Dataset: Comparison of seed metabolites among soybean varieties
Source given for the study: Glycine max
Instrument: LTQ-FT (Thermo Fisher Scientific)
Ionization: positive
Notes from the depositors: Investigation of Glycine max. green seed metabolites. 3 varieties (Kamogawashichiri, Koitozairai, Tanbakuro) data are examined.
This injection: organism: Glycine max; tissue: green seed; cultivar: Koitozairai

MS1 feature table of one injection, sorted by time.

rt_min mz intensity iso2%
35.85 716.510 7.2e2 -
35.89 661.380 5.9e3 -
35.89 679.359 1.9e3 -
35.89 378.045 1.4e3 -
35.89 714.609 1.4e3 -
35.89 607.266 1.2e3 -
35.89 625.291 7.9e2 -
35.93 377.033 9.3e2 -
35.93 1119.866 7.4e2 -
35.97 715.522 3.1e3 -
35.97 1118.776 3.0e3 -
35.97 378.016 2.3e3 -
35.97 376.019 2.1e3 -
35.97 1120.757 1.8e3 -
35.97 1140.704 1.1e3 -
35.97 811.376 9.7e2 -
35.97 540.928 9.5e2 -
35.97 188.016 9.4e2 -
35.97 376.009 8.4e2 -
35.97 266.228 7.2e2 -
36.01 609.295 3.1e3 -
36.01 811.445 1.0e3 -
36.01 1124.596 9.7e2 -
36.01 309.998 9.4e2 -
36.05 540.947 3.2e3 -
36.05 376.054 1.1e3 -
36.05 779.543 9.4e2 -
36.05 117.589 9.0e2 -
36.05 609.321 7.9e2 -
36.09 1146.756 1.9e3 -
36.09 1121.732 1.6e3 -
36.09 626.279 1.5e3 -
36.09 308.001 1.2e3 -
36.09 379.030 1.0e3 -
36.09 610.310 8.6e2 -
36.09 715.609 7.8e2 -
36.13 609.255 3.7e3 -
36.13 608.392 2.9e3 -
36.13 376.019 2.0e3 -
36.13 833.517 1.4e3 -
36.13 559.353 1.3e3 -
36.13 1140.571 7.5e2 -
36.18 715.576 2.0e3 -
36.22 907.506 2.1e3 -
36.26 597.288 1.5e3 -
36.26 559.845 1.3e3 -
36.26 597.330 1.2e3 -
36.26 188.017 9.1e2 -
36.30 540.947 3.2e3 -
36.30 580.296 2.0e3 -
36.30 597.255 1.5e3 -
36.30 715.536 1.4e3 -
36.30 597.268 1.3e3 -
36.30 810.851 1.1e3 -
36.30 811.466 7.8e2 -
36.34 236.184 3.4e3 -
36.34 579.293 3.2e3 -
36.34 597.279 2.4e3 -
36.34 597.320 2.0e3 -
36.34 266.233 1.9e3 -
36.34 710.395 1.2e3 -
36.39 941.510 3.9e3 -
36.39 1139.700 1.8e3 -
36.39 380.023 1.6e3 -
36.39 1124.714 1.6e3 -
36.39 714.438 1.2e3 -
36.39 614.305 1.0e3 -
36.39 610.234 9.2e2 -
36.43 716.524 3.5e3 -
36.43 470.357 1.4e3 -
36.43 1132.795 1.1e3 -
36.43 378.051 8.5e2 -
36.43 738.547 7.7e2 -
36.43 117.589 7.3e2 -
36.47 727.403 2.4e3 -
36.47 1147.759 1.1e3 -
36.47 1123.735 8.2e2 -
36.47 378.005 8.0e2 -
36.51 709.393 3.4e3 -
36.56 357.270 1.5e3 -
36.56 714.469 1.4e3 -
36.56 810.349 1.3e3 -
36.60 376.032 2.1e3 -
36.60 391.287 9.8e2 -
36.60 738.432 9.2e2 -
36.60 198.185 8.6e2 -
36.64 696.417 2.9e3 -
36.64 810.441 1.9e3 -
36.64 726.508 1.9e3 -
36.64 810.394 1.4e3 -
36.64 1118.598 1.2e3 -
36.64 1101.831 8.3e2 -
36.64 1118.901 8.3e2 -
36.68 540.612 4.0e3 -
36.68 810.873 1.9e3 -
36.68 810.962 1.7e3 -
36.68 1132.706 1.2e3 -
36.68 683.464 1.2e3 -
36.68 1119.832 1.0e3 -
36.68 1102.581 9.3e2 -
36.68 236.179 8.8e2 -
36.73 541.281 2.3e3 -
36.73 1494.766 1.9e3 -
36.73 357.268 1.5e3 -
36.73 1119.555 1.0e3 -
36.73 1124.511 8.2e2 -
36.73 810.987 8.0e2 -
36.77 469.354 3.9e3 -
36.77 1140.703 1.3e3 -
36.77 716.511 9.7e2 -
36.81 378.015 2.4e3 -
36.81 810.828 1.3e3 -
36.81 1102.834 9.1e2 -
36.81 1102.648 9.0e2 -
36.86 1118.859 1.4e3 -
36.86 609.242 1.2e3 -
36.86 609.320 1.1e3 -
36.86 711.461 7.7e2 -
36.90 380.042 1.0e3 -
36.90 717.560 8.5e2 -
36.94 376.019 2.3e3 -
36.94 833.519 1.1e3 -
36.94 540.593 9.4e2 -
36.98 308.001 9.4e2 -
37.03 1120.757 1.5e3 -
37.03 1123.758 1.2e3 -
37.03 550.829 9.3e2 -
37.03 1132.791 9.2e2 -
37.07 378.016 2.5e3 -
37.07 579.367 1.8e3 -
37.07 1102.792 1.3e3 -
37.07 608.275 1.1e3 -
37.07 469.344 7.8e2 -
37.11 378.039 3.3e3 -
37.11 742.539 1.2e3 -
37.11 1147.761 9.4e2 -
37.11 779.541 8.5e2 -
37.11 235.190 7.9e2 -
37.15 1119.691 3.0e3 -
37.15 625.249 1.1e3 -
37.15 727.510 1.1e3 -
37.15 810.306 9.2e2 -
37.19 332.280 5.1e3 -
37.19 236.184 3.0e3 -
37.19 609.307 2.5e3 -
37.19 717.527 1.9e3 -
37.19 738.483 1.3e3 -
37.19 518.363 1.1e3 -
37.19 1103.758 1.1e3 -
37.23 259.160 3.1e3 -
37.23 259.158 2.7e3 -
37.23 609.269 1.8e3 -
37.23 332.284 1.4e3 -
37.23 259.164 8.4e2 -
37.23 1120.561 7.3e2 -
37.27 518.353 2.9e3 -
37.27 1123.735 1.6e3 -
37.27 810.896 1.6e3 -
37.27 714.457 1.3e3 -
37.27 1120.780 1.1e3 -
37.27 378.051 1.0e3 -
37.27 716.544 9.4e2 -
37.27 540.592 9.0e2 -
37.30 597.303 2.6e3 -
37.30 702.507 2.4e3 -
37.30 1494.754 1.2e3 -
37.30 405.198 1.1e3 -
37.34 1102.620 1.7e3 -
37.34 540.617 1.4e3 -
37.34 1140.748 1.0e3 -
37.38 376.295 1.2e3 -
37.38 188.017 8.9e2 -
37.43 1123.710 2.9e3 -
37.43 739.551 1.3e3 -
37.47 332.280 6.4e3 -
37.47 1118.550 1.4e3 -
37.51 580.369 1.3e3 -
37.51 559.853 8.1e2 -
37.55 478.312 4.1e3 -
37.55 478.318 3.4e3 -
37.55 479.314 2.9e3 -
37.55 955.579 2.7e3 -
37.55 239.146 2.4e3 -
37.55 478.326 1.8e3 -
37.55 478.333 1.4e3 -
37.55 379.033 7.7e2 -
37.59 239.143 4.2e3 -
37.59 239.145 3.0e3 -
37.59 479.281 2.9e3 -
37.59 304.634 1.9e3 -
37.59 239.135 1.1e3 -
37.59 376.312 1.1e3 -
37.59 376.286 8.4e2 -
37.62 420.332 3.2e3 -
37.62 391.284 1.9e3 -
37.62 376.297 1.6e3 -
37.62 390.321 1.6e3 -
37.62 378.050 1.0e3 -
37.66 551.352 2.2e3 -
37.66 1142.659 1.4e3 -
